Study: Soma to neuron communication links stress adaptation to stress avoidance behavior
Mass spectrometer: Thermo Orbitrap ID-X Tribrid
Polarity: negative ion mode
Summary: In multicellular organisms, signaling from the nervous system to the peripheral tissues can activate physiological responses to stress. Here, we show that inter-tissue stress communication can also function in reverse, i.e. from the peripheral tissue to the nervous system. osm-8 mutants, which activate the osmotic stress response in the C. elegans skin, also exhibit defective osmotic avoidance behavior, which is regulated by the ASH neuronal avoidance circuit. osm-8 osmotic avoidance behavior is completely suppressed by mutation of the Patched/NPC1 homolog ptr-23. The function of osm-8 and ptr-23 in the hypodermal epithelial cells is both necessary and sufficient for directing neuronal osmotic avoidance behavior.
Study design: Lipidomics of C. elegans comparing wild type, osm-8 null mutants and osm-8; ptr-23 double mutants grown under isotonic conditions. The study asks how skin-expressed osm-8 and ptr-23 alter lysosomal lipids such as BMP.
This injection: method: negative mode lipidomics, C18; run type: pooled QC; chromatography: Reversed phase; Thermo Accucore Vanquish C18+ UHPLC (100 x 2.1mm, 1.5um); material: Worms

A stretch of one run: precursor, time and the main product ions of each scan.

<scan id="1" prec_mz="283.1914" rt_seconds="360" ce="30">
<mz_values>283.3466 283.3301 283.2643 283.1986 283.1836</mz_values>
<intensity_values>1 1 100 1 1</intensity_values>
</scan>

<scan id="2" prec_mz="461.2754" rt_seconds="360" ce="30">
<mz_values>380.8503 181.1857 97.0661 59.0138</mz_values>
<intensity_values>18 21 27 100</intensity_values>
</scan>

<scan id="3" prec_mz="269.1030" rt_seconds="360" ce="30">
<mz_values>227.8551 72.9929</mz_values>
<intensity_values>97 100</intensity_values>
</scan>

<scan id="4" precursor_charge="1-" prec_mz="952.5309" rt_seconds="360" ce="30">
<mz_values>145.1238 141.0170 117.5246</mz_values>
<intensity_values>13 100 11</intensity_values>
</scan>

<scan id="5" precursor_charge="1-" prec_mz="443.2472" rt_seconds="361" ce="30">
<mz_values>430.2179 429.2160 428.2185 362.1529 361.1523 360.1549 359.1525 59.0139</mz_values>
<intensity_values>1 64 2 3 100 16 1 2</intensity_values>
</scan>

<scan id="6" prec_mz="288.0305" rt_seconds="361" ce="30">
<mz_values>228.9807 227.9727 203.9743 185.9620 96.0186 59.0138 51.0519</mz_values>
<intensity_values>4 13 11 5 2 100 2</intensity_values>
</scan>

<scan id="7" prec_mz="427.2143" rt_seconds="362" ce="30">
<mz_values>427.2163 256.9312 222.7475 178.2152 121.0296 80.0838 59.0138</mz_values>
<intensity_values>100 4 3 3 5 3 6</intensity_values>
</scan>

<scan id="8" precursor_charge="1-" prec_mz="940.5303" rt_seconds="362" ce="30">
<mz_values>648.8923 467.9701 304.0963 290.9229 275.2023 260.7905 173.7970 141.0168</mz_values>
<intensity_values>5 4 4 4 6 5 4 100</intensity_values>
</scan>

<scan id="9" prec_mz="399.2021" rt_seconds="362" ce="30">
<mz_values>69.8786 64.9617 59.0138</mz_values>
<intensity_values>53 54 100</intensity_values>
</scan>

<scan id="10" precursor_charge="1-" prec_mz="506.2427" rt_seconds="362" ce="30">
<mz_values>431.3366 418.2879 120.1681 93.6004 91.5097 91.4817 89.7235 66.7477 61.9883 61.6117</mz_values>
<intensity_values>7 6 5 5 5 6 5 5 100 5</intensity_values>
</scan>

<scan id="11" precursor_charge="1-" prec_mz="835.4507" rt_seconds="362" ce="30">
<mz_values>493.3716 301.2162 289.0255 275.2017 237.0042</mz_values>
<intensity_values>20 100 16 23 17</intensity_values>
</scan>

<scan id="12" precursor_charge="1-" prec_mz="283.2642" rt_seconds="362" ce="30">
<mz_values>283.3463 283.3300 283.2642</mz_values>
<intensity_values>1 1 100</intensity_values>
</scan>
